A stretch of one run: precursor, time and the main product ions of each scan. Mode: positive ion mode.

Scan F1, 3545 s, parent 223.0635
54.977: 21.2
58.919: 12.9
73.024: 41.7
74.040: 17.8
82.949: 10.1
85.906: 11.5
91.091: 12.9
94.107: 8.5
94.870: 7.6
100.030: 51.2
123.981: 7.5
137.976: 13.8
140.168: 10.1
141.946: 17.1
149.004: 47.4
149.921: 100.0
155.867: 9.5
163.992: 9.6
167.977: 18.9
196.104: 9.0
206.080: 17.0
209.984: 30.2

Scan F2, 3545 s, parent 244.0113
54.980: 85.4
72.973: 25.0
83.011: 100.0
84.897: 11.5
111.976: 13.2
130.020: 5.6
131.986: 6.0
159.890: 30.1
215.963: 10.3
226.046: 5.6

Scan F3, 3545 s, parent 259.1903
54.925: 29.9
68.980: 26.3
86.017: 15.0
99.010: 56.9
100.955: 29.4
111.104: 29.0
128.972: 55.3
130.069: 12.8
159.125: 36.3
166.820: 24.8
171.015: 14.4
175.021: 30.0
182.940: 30.7
185.116: 25.3
212.835: 62.3
213.187: 37.1
215.093: 67.3
216.818: 13.9
217.204: 20.2
231.233: 12.8
241.063: 19.6
259.193: 100.0

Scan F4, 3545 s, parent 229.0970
69.025: 9.0
100.104: 100.0
114.109: 11.7
115.112: 5.4

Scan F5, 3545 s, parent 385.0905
72.931: 15.6
90.977: 16.8
98.997: 44.5
149.067: 20.1
159.907: 15.1
167.122: 15.8
170.001: 4.1
216.011: 6.1
221.105: 33.0
225.044: 100.0
227.032: 13.2
239.092: 48.1
243.942: 13.2
295.069: 17.1
299.038: 21.5
313.109: 4.9

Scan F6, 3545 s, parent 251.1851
57.002: 67.0
59.006: 99.6
59.943: 33.4
84.908: 28.3
89.002: 14.0
95.101: 16.4
99.125: 16.6
135.050: 10.5
139.971: 13.9
148.987: 33.8
149.907: 12.1
151.023: 18.6
193.195: 11.5
196.104: 100.0
198.927: 12.0
201.194: 10.9
205.047: 13.8
206.952: 21.8
224.009: 20.7
229.005: 36.3
234.034: 41.4
235.157: 59.2

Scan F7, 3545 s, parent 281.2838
56.976: 43.4
58.932: 13.0
68.990: 25.6
70.979: 8.1
73.013: 63.8
81.072: 12.3
83.050: 21.1
84.951: 9.7
89.027: 9.2
109.046: 18.1
111.027: 8.7
118.998: 11.2
123.070: 8.7
149.072: 9.7
149.844: 18.5
151.149: 16.3
221.098: 11.5
222.933: 10.0
224.944: 11.3
239.045: 10.3
264.942: 56.5
267.012: 100.0

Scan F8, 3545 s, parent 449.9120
74.963: 13.0
99.028: 48.8
178.955: 13.2
209.006: 26.5
210.941: 100.0
216.933: 13.1
227.925: 12.9
252.288: 13.2
268.271: 24.0
281.927: 16.0
285.205: 12.9
314.748: 12.7
320.177: 16.1
320.885: 67.0
322.999: 14.8
323.317: 18.3
337.331: 20.6
338.251: 37.5
354.871: 36.4
362.061: 28.3
362.923: 15.2
397.860: 17.7

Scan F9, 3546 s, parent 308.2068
54.960: 5.5
56.897: 48.8
58.944: 47.6
73.024: 10.6
91.020: 7.0
95.103: 5.6
97.002: 6.7
101.006: 100.0
114.970: 22.0
122.049: 13.6
157.153: 5.5
163.023: 7.3
167.004: 6.0
178.146: 6.7
193.061: 5.5
214.016: 7.6
248.137: 5.2
249.075: 13.4
262.101: 9.6
265.941: 5.6
273.038: 5.5
290.361: 6.7

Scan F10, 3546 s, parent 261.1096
57.028: 43.5
66.925: 24.8
68.906: 24.2
81.022: 59.4
83.105: 34.6
111.107: 41.2
113.931: 37.3
119.974: 25.2
149.040: 52.4
158.935: 36.6
159.956: 95.6
163.129: 29.4
187.212: 30.2
203.246: 24.2
205.201: 31.2
215.015: 44.5
216.128: 100.0
219.080: 54.8
220.040: 23.3
233.071: 29.3
243.229: 78.0
244.141: 24.2

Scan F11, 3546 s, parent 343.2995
56.996: 23.0
73.007: 27.4
74.040: 11.6
75.054: 9.1
83.102: 11.8
91.013: 56.7
93.085: 10.9
95.052: 8.1
98.978: 32.5
100.984: 19.7
105.117: 85.6
111.095: 12.0
163.026: 100.0
174.975: 7.6
202.035: 46.9
207.187: 12.8
218.847: 8.3
220.144: 90.7
243.106: 19.1
274.023: 10.5
285.127: 13.8
326.993: 14.6

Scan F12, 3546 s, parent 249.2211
56.919: 38.4
58.930: 30.5
81.048: 14.0
86.068: 17.3
93.034: 13.5
95.060: 13.8
107.037: 11.7
109.017: 12.4
118.062: 61.9
119.127: 11.4
123.041: 18.4
133.114: 16.5
137.001: 34.8
147.023: 15.0
160.066: 18.4
161.090: 76.3
175.022: 12.6
189.090: 15.6
193.131: 100.0
202.954: 10.7
213.168: 10.6
231.185: 25.8

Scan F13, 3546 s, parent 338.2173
59.005: 53.1
69.016: 15.5
71.925: 18.3
83.057: 16.4
87.048: 23.0
88.985: 19.2
92.973: 14.8
97.134: 17.9
101.024: 100.0
127.009: 13.0
137.040: 23.8
148.867: 18.6
174.850: 20.5
198.917: 17.2
210.049: 22.4
216.802: 18.9
225.865: 14.7
250.183: 14.7
262.825: 13.9
274.205: 18.4
320.187: 29.6
321.158: 20.6

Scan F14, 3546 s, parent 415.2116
72.991: 66.4
74.929: 5.9
90.959: 96.2
118.994: 100.0
124.949: 6.7
150.053: 7.6
178.887: 5.6
188.823: 5.2
201.056: 9.1
212.019: 14.2
220.117: 12.3
272.186: 5.4
282.035: 7.1
285.164: 10.0
297.045: 4.9
319.105: 8.4
327.122: 5.8
344.807: 72.2
345.109: 71.9
364.718: 6.1
369.277: 9.4
397.184: 13.1

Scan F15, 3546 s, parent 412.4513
56.958: 30.8
65.069: 10.5
70.961: 11.1
85.058: 14.0
87.027: 43.9
95.009: 15.2
97.934: 10.0
100.129: 100.0
128.129: 18.9
151.015: 11.2
209.171: 8.4
212.178: 23.6
223.159: 9.1
227.148: 15.7
231.208: 11.7
273.908: 9.3
276.785: 13.1
328.112: 17.2
339.976: 8.4
368.921: 8.9
378.137: 10.6
382.897: 9.5

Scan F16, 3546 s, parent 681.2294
73.001: 20.3
107.891: 14.4
149.036: 97.6
166.893: 41.6
221.168: 66.7
224.987: 100.0
238.922: 74.3
254.935: 17.8
281.054: 15.1
295.008: 18.7
298.918: 52.3
368.688: 21.5
399.196: 16.7
413.830: 19.2
428.971: 21.1
454.780: 14.1
494.007: 19.1
509.151: 15.5
525.125: 14.5
545.199: 34.3
560.845: 33.9
623.084: 14.3

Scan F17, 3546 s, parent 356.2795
56.996: 11.8
67.080: 5.6
68.949: 4.3
70.962: 4.5
72.972: 65.9
73.949: 20.7
85.023: 11.7
90.986: 64.5
92.042: 13.1
121.012: 4.4
135.131: 4.1
161.029: 9.5
177.014: 5.3
183.197: 4.4
202.013: 5.4
233.199: 5.6
248.775: 5.2
253.173: 4.2
268.776: 4.2
269.853: 14.6
284.956: 23.4
285.930: 100.0

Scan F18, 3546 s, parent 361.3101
56.929: 22.4
80.943: 17.1
84.915: 15.5
95.004: 19.0
99.000: 100.0
99.976: 35.6
129.073: 76.9
136.951: 22.7
163.924: 28.8
165.084: 20.3
185.152: 65.3
187.110: 21.8
206.923: 20.4
220.112: 27.9
230.271: 17.3
233.128: 16.1
237.144: 20.2
237.972: 25.4
301.237: 20.4
303.074: 20.9
343.058: 15.9
344.963: 20.9

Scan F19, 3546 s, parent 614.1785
64.983: 32.2
173.129: 72.9
222.908: 52.0
238.995: 43.4
241.103: 45.6
274.716: 34.3
280.895: 32.8
301.111: 100.0
355.003: 71.0
356.908: 56.6
357.278: 84.9
359.192: 34.9
383.727: 35.7
423.307: 43.3
458.972: 38.2
459.725: 33.6
473.029: 39.3
501.807: 36.8
515.613: 35.6
563.802: 48.0
578.282: 81.1
596.260: 51.0

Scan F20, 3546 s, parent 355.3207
66.947: 4.8
73.010: 67.0
91.058: 62.5
268.914: 19.0
284.929: 100.0

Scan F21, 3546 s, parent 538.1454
72.969: 8.6
149.021: 19.1
150.018: 7.0
150.969: 10.5
166.994: 22.8
168.033: 11.3
223.050: 16.8
224.982: 9.0
239.061: 9.1
240.207: 7.5
281.147: 8.1
282.999: 20.5
299.089: 88.2
300.105: 45.6
301.045: 100.0
344.842: 5.9
346.908: 12.1
358.787: 8.9
361.080: 18.8
416.072: 9.4
417.031: 57.1
505.156: 29.3

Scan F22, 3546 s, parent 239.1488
40.951: 8.0
57.016: 14.9
61.035: 7.9
69.025: 16.7
73.059: 32.3
73.978: 15.1
88.082: 15.2
89.048: 23.5
90.933: 47.4
92.068: 22.8
95.953: 14.9
98.874: 10.6
102.927: 15.8
105.915: 10.8
117.072: 14.2
120.144: 13.7
125.974: 8.0
139.043: 9.8
145.107: 8.8
155.914: 25.0
214.166: 13.2
222.058: 100.0

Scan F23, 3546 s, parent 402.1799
54.979: 4.3
99.043: 100.0
100.052: 40.0
149.194: 4.0
150.047: 6.2
171.126: 12.6
184.980: 5.2
221.026: 7.4
222.136: 11.5
225.029: 22.1
226.059: 26.5
227.957: 4.2
239.083: 10.5
240.086: 14.9
296.113: 21.2
299.989: 15.7
314.181: 8.6

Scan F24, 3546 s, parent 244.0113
55.072: 6.4
57.972: 5.3
69.052: 53.2
72.989: 8.0
83.075: 6.8
84.113: 4.8
109.072: 4.1
111.136: 6.1
112.104: 5.1
113.866: 9.3
115.068: 100.0
131.868: 4.4
133.968: 9.3
159.860: 8.4
160.914: 4.7
161.893: 32.5
162.894: 8.9
163.945: 5.2
204.057: 6.0
217.962: 21.3
222.946: 5.3
235.958: 4.3

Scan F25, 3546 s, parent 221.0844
72.976: 19.0
74.984: 11.3
90.975: 23.0
91.946: 4.6
93.064: 9.6
107.139: 4.3
148.934: 100.0
205.053: 4.3
208.892: 8.1

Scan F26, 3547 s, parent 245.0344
73.005: 10.1
83.059: 21.7
84.119: 21.7
85.990: 10.3
99.113: 35.8
111.066: 6.4
114.037: 10.3
114.959: 6.3
116.978: 7.2
133.024: 6.3
140.017: 20.7
144.949: 62.0
160.963: 50.4
161.886: 7.3
162.970: 95.4
179.050: 9.0
204.075: 39.0
214.859: 6.1
216.948: 47.3
219.036: 22.1
221.986: 100.0
227.140: 6.2

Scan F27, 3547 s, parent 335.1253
56.945: 42.5
88.906: 38.0
97.018: 75.4
112.014: 39.2
121.869: 89.4
143.010: 57.7
148.956: 78.6
150.017: 99.3
157.931: 36.1
166.876: 47.9
190.978: 54.5
194.974: 82.4
202.111: 100.0
213.062: 37.8
223.023: 60.2
240.190: 51.7
264.866: 39.9
269.099: 42.3
282.157: 44.4
283.337: 67.3
289.897: 71.1
300.194: 93.0

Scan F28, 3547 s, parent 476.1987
148.971: 45.9
150.008: 39.5
150.997: 41.6
166.821: 54.6
169.002: 45.3
221.863: 28.4
223.096: 68.3
224.014: 49.2
224.859: 29.9
225.953: 65.6
227.031: 49.3
239.097: 51.4
240.180: 75.2
241.046: 64.8
242.194: 46.8
297.137: 61.5
298.149: 28.7
300.088: 69.8
301.081: 44.3
302.245: 32.5
371.015: 50.1
372.044: 100.0

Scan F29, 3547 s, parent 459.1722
72.950: 20.3
91.094: 24.5
148.954: 64.6
150.047: 41.8
166.993: 45.5
167.990: 31.3
221.111: 55.9
222.070: 56.8
224.981: 96.8
225.954: 66.4
227.079: 23.0
239.042: 82.8
240.015: 100.0
281.991: 19.0
286.093: 18.6
295.166: 12.9
296.070: 28.6
298.915: 52.3
299.263: 19.0
299.960: 77.5
300.334: 28.9
369.907: 18.1

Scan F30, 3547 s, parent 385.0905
73.067: 24.0
149.087: 16.9
161.894: 51.4
167.097: 29.6
172.176: 18.0
217.940: 16.4
221.082: 19.2
223.040: 40.7
225.050: 54.5
226.071: 16.8
227.039: 100.0
227.933: 14.0
228.893: 15.1
238.928: 32.6
241.037: 32.6
245.962: 53.3
263.821: 17.7
297.119: 23.3
298.126: 12.5
299.132: 20.0
301.125: 35.7
340.942: 12.5

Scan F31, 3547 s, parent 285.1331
54.924: 26.1
57.029: 41.7
62.934: 22.7
68.988: 18.1
70.979: 13.9
85.020: 20.5
88.075: 83.5
99.002: 95.8
124.980: 20.2
142.023: 92.2
143.053: 57.2
144.071: 100.0
159.841: 79.9
160.807: 15.5
161.970: 16.4
172.055: 16.7
215.882: 29.9
225.011: 17.2
243.942: 20.4
268.754: 20.1
269.094: 25.6
270.872: 14.0

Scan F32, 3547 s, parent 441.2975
98.974: 100.0
352.092: 31.7

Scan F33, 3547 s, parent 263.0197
55.044: 51.3
57.032: 49.8
58.981: 28.1
68.915: 35.0
71.081: 28.7
81.081: 50.7
83.058: 28.2
95.090: 84.5
107.012: 44.1
137.073: 32.8
148.846: 31.5
157.071: 37.9
160.930: 59.0
161.882: 88.2
165.072: 30.8
203.117: 70.6
207.093: 53.4
217.125: 92.0
217.946: 49.2
219.001: 48.9
245.167: 100.0
252.852: 35.2

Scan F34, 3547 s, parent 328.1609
56.933: 7.1
72.995: 7.1
85.053: 5.8
88.947: 4.1
91.039: 9.3
95.089: 5.2
98.953: 18.9
111.142: 4.7
142.101: 9.8
153.080: 5.5
164.917: 5.2
220.934: 35.7
221.239: 33.1
225.085: 30.3
227.046: 7.8
238.953: 100.0
309.885: 4.2

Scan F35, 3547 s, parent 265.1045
56.994: 17.5
59.033: 12.3
68.972: 15.7
83.059: 13.6
94.998: 11.1
109.142: 8.8
120.873: 10.9
123.074: 7.6
135.018: 19.2
137.101: 8.3
145.077: 7.9
149.061: 24.0
151.131: 9.4
162.940: 10.4
173.166: 8.1
177.047: 11.7
190.912: 10.2
205.165: 10.6
209.162: 11.7
223.014: 9.9
247.286: 8.3
265.101: 100.0

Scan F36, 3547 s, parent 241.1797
54.938: 56.7
56.920: 63.9
68.955: 50.4
70.965: 28.3
81.014: 31.9
82.957: 62.2
85.051: 25.5
93.126: 29.3
95.101: 39.5
96.944: 23.9
105.055: 22.0
109.070: 45.4
111.057: 35.4
114.065: 24.4
135.062: 21.7
156.985: 24.5
161.053: 21.5
184.997: 38.0
199.039: 30.1
213.198: 35.3
223.239: 37.4
241.183: 100.0

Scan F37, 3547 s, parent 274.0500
69.087: 11.4
73.935: 15.4
83.054: 10.5
88.080: 39.7
93.049: 9.7
98.904: 27.0
123.057: 21.6
126.913: 19.5
140.898: 12.3
144.977: 26.7
151.154: 12.6
173.135: 14.0
201.782: 16.6
202.143: 100.0
203.197: 8.3
206.263: 21.4
216.000: 13.4
220.047: 67.7
246.125: 14.6
256.113: 27.7
256.882: 16.8
257.275: 8.4

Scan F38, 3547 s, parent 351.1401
82.993: 11.1
85.010: 12.4
97.059: 10.8
98.859: 10.3
101.015: 75.7
103.118: 11.0
107.141: 6.5
121.059: 7.4
134.959: 6.6
164.015: 9.3
199.824: 6.7
208.908: 10.6
209.951: 9.2
226.058: 7.8
227.105: 10.1
228.005: 100.0
230.247: 8.8
231.035: 16.1
248.902: 8.6
292.970: 8.4
306.744: 12.8
307.334: 9.6

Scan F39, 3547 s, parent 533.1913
69.922: 15.6
91.004: 17.8
148.953: 63.7
167.021: 54.3
220.861: 36.3
221.244: 64.3
222.021: 86.4
224.992: 100.0
226.052: 68.4
239.051: 97.8
240.076: 88.9
280.833: 13.5
284.903: 16.6
296.164: 13.7
298.910: 35.0
299.953: 53.3
314.060: 13.4
356.169: 19.4
369.159: 32.4
370.141: 34.6
387.707: 17.7
512.344: 16.3

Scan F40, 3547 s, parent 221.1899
73.044: 100.0
74.980: 4.5
91.019: 95.7
95.054: 7.2
105.068: 4.7
123.013: 4.1
137.071: 5.2
161.034: 5.2
179.070: 4.2

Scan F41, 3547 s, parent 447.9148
73.069: 19.9
75.069: 14.7
90.994: 20.7
98.951: 100.0
148.954: 24.0
149.934: 13.0
208.847: 43.5
225.143: 19.1
312.861: 13.1
318.848: 22.4
319.379: 9.6
320.848: 20.2
343.740: 18.2
344.260: 11.9
360.008: 48.4
360.971: 29.0
361.985: 98.1
390.044: 11.2
401.895: 12.5
430.076: 10.1
430.901: 24.0
432.245: 18.8

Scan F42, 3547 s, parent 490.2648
82.966: 8.4
99.109: 100.0
99.964: 7.4
141.007: 6.5
142.113: 15.2
163.041: 8.8
169.127: 6.2
218.003: 7.7
269.251: 12.6
349.009: 6.8
371.149: 10.2
401.061: 8.1
409.180: 6.4
413.117: 7.8
418.951: 6.6
419.324: 9.4
419.929: 18.4
421.508: 7.2
442.421: 6.0
443.812: 12.4
445.437: 5.9
456.321: 7.5

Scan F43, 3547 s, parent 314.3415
57.033: 4.5
79.073: 4.3
81.055: 38.8
90.990: 100.0
92.038: 47.9
99.078: 10.1
149.012: 41.3
149.920: 30.7
225.117: 84.9

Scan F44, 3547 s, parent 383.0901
56.906: 17.5
67.037: 25.3
91.096: 19.1
95.043: 15.9
97.964: 21.4
113.060: 19.0
118.929: 16.8
126.078: 39.9
160.066: 14.2
165.014: 39.9
178.929: 13.5
185.100: 24.2
213.900: 14.5
215.960: 46.0
242.119: 100.0
260.213: 18.7
266.989: 22.7
275.893: 16.3
327.161: 85.7
338.119: 27.9
339.080: 27.7
365.165: 20.2

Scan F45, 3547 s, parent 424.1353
56.907: 42.2
71.092: 44.1
81.088: 17.5
95.069: 15.7
98.965: 100.0
99.941: 50.8
116.997: 16.1
126.000: 14.4
162.876: 16.8
176.870: 22.9
237.119: 21.5
243.209: 16.4
257.118: 20.5
262.271: 24.6
283.858: 25.0
287.123: 17.3
288.988: 27.0
323.225: 24.8
351.215: 24.9
352.782: 19.3
383.192: 27.0
388.293: 14.6

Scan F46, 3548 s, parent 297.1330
54.963: 24.8
56.978: 20.1
68.973: 7.7
71.051: 7.7
72.995: 26.6
74.050: 5.6
81.061: 11.7
82.998: 8.4
85.087: 8.9
90.973: 26.9
93.066: 7.9
97.016: 5.8
111.082: 5.3
225.071: 42.3
225.977: 17.9
227.080: 100.0
228.881: 12.1
266.870: 5.7
279.243: 5.2
281.205: 10.3
282.716: 10.2
283.141: 12.8

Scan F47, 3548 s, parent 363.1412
56.923: 30.1
64.971: 12.8
71.058: 5.2
148.930: 100.0
150.033: 47.2
182.224: 4.5
275.133: 6.6
346.203: 4.5

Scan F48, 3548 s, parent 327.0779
54.978: 5.0
56.986: 8.5
72.957: 7.3
91.047: 7.7
95.056: 4.3
99.017: 27.9
110.997: 8.3
153.052: 6.5
153.985: 5.0
221.068: 58.3
224.787: 5.7
225.144: 20.3
234.001: 8.5
239.048: 100.0
310.017: 8.5

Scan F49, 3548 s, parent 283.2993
54.965: 10.3
88.041: 35.9
142.074: 100.0

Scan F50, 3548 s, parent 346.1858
56.997: 29.6
87.101: 33.4
98.969: 81.9
101.991: 21.9
108.018: 53.8
127.133: 12.4
147.064: 17.3
153.902: 20.1
155.012: 25.4
163.904: 14.4
185.205: 33.3
187.036: 22.3
198.992: 15.9
216.006: 15.8
218.850: 15.8
219.956: 13.0
222.114: 100.0
222.943: 83.3
233.014: 15.4
286.151: 30.4
311.059: 19.8
317.772: 13.5

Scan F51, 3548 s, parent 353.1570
54.962: 21.4
59.005: 8.8
83.094: 13.9
96.900: 13.2
99.031: 100.0
99.923: 50.1
110.920: 19.0
112.892: 9.9
144.866: 9.9
160.870: 9.1
182.822: 8.4
193.202: 8.2
211.166: 8.6
230.098: 51.4
231.126: 11.8
253.087: 9.3
257.076: 9.3
261.051: 9.6
265.092: 8.1
324.854: 13.1
335.045: 16.2
337.308: 12.3

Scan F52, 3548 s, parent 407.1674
64.885: 57.0
108.056: 41.7
123.162: 50.5
142.001: 66.4
166.988: 80.0
187.088: 81.6
196.875: 53.8
209.017: 54.9
225.870: 60.3
263.120: 37.6
268.888: 39.3
305.873: 51.9
329.757: 93.9
340.968: 56.2
353.768: 47.4
366.200: 46.8
373.185: 42.3
377.926: 100.0
380.034: 48.3
389.831: 36.0
390.246: 77.3
399.804: 49.9

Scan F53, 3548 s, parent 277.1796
56.938: 46.3
58.043: 14.2
59.943: 49.9
70.968: 19.8
105.073: 13.9
108.017: 12.1
137.179: 12.9
142.911: 14.6
147.944: 11.6
149.872: 13.8
160.031: 23.7
178.217: 12.3
188.151: 12.1
221.897: 21.4
229.807: 11.7
232.894: 13.9
235.084: 21.2
235.829: 14.1
236.202: 100.0
237.955: 16.2
250.043: 20.1
260.249: 36.0

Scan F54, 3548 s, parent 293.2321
54.998: 4.6
58.921: 18.4
85.122: 4.5
97.068: 4.2
101.042: 100.0
108.998: 7.0
123.036: 5.3
137.123: 5.4
149.037: 25.1
159.021: 4.5
160.811: 5.7
163.094: 4.7
237.077: 7.0
257.162: 5.1

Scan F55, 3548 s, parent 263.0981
57.058: 43.1
64.932: 37.3
68.997: 50.1
80.986: 41.4
83.045: 34.2
94.978: 46.0
109.075: 59.1
119.104: 54.1
120.935: 67.6
123.074: 100.0
145.012: 88.4
149.032: 44.5
151.076: 50.5
161.907: 88.6
162.972: 63.0
203.172: 35.9
216.865: 58.5
217.209: 42.0
218.803: 44.9
219.113: 39.7
235.086: 51.3
245.302: 98.3

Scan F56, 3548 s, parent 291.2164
55.048: 40.4
56.927: 100.0
57.977: 25.4
69.013: 43.4
72.030: 25.6
73.035: 27.7
82.929: 33.4
89.089: 33.3
106.998: 33.5
108.000: 31.3
120.911: 30.5
129.988: 41.0
152.805: 22.8
187.033: 35.8
198.804: 25.6
204.163: 27.2
218.205: 45.6
221.125: 33.2
232.127: 36.8
232.930: 40.4
263.858: 26.4
272.256: 25.2

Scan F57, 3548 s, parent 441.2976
99.077: 100.0
99.981: 64.3
164.945: 8.2
202.061: 8.6
203.981: 9.4
215.867: 10.1
231.142: 9.0
242.060: 23.5
260.082: 11.7
285.269: 15.2
290.786: 8.1
301.298: 11.3
316.197: 7.6
318.719: 9.1
321.918: 9.4
342.960: 7.7
352.878: 29.1
353.430: 11.1
361.730: 9.0
384.991: 8.7
385.344: 7.9
424.078: 8.9

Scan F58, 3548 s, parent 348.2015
56.999: 32.6
71.005: 8.9
80.930: 5.1
85.018: 5.6
99.096: 8.9
112.134: 5.2
117.030: 5.6
119.161: 12.8
121.012: 6.4
147.019: 100.0
149.009: 40.7
154.992: 4.9
217.124: 4.7
221.012: 5.9
228.976: 55.0
242.959: 9.4
249.149: 6.1
269.874: 4.9
271.211: 15.0
273.309: 8.4
303.247: 6.0
331.147: 13.5

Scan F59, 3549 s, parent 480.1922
72.961: 23.5
149.035: 56.6
150.984: 47.1
166.946: 22.1
168.959: 20.6
222.947: 86.4
225.039: 56.0
226.992: 100.0
229.091: 39.0
238.953: 20.6
239.285: 24.3
240.196: 32.0
241.023: 67.8
296.802: 37.6
297.995: 29.3
299.072: 54.7
300.168: 24.3
300.967: 69.2
303.002: 24.4
339.132: 22.9
373.165: 63.9
462.094: 23.9

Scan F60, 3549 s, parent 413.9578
88.015: 22.7
116.068: 27.4
133.014: 33.6
139.969: 55.2
202.114: 22.6
215.763: 24.3
222.133: 22.7
226.946: 22.7
230.095: 24.7
238.804: 26.3
289.818: 28.7
299.230: 22.8
307.282: 32.9
312.188: 42.1
321.177: 27.2
327.797: 32.0
341.830: 25.0
344.810: 26.3
354.186: 100.0
364.084: 35.2
368.040: 27.1
396.016: 48.9

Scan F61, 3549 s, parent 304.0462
54.973: 8.1
69.024: 47.3
80.962: 4.5
98.978: 8.1
111.097: 100.0
112.973: 17.5
142.066: 4.0
215.003: 9.3
276.311: 4.9
287.065: 4.8

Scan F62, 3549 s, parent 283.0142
88.087: 34.3
142.053: 100.0

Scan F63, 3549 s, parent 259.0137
56.945: 58.9
58.001: 24.9
71.077: 34.0
81.001: 40.3
99.108: 69.7
101.064: 51.6
111.003: 100.0
128.942: 56.9
133.036: 31.7
147.020: 34.9
149.131: 29.9
158.803: 60.3
174.981: 35.2
177.193: 24.6
183.048: 25.3
185.024: 36.6
195.142: 31.4
201.018: 28.8
212.938: 66.7
215.174: 43.3
217.042: 27.4
241.131: 56.8

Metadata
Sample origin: Homo sapiens
Mass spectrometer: Orbitrap Eclipse
Study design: Lipidomics of NIST SRM 1950 reference plasma was used to test a capillary LC/nanoelectrospray method on an Orbitrap Tribrid instrument. MS/MS acquisition in the Orbitrap analyzer was compared with acquisition in the quadrupole linear ion trap (QLT), each in triplicate.
Run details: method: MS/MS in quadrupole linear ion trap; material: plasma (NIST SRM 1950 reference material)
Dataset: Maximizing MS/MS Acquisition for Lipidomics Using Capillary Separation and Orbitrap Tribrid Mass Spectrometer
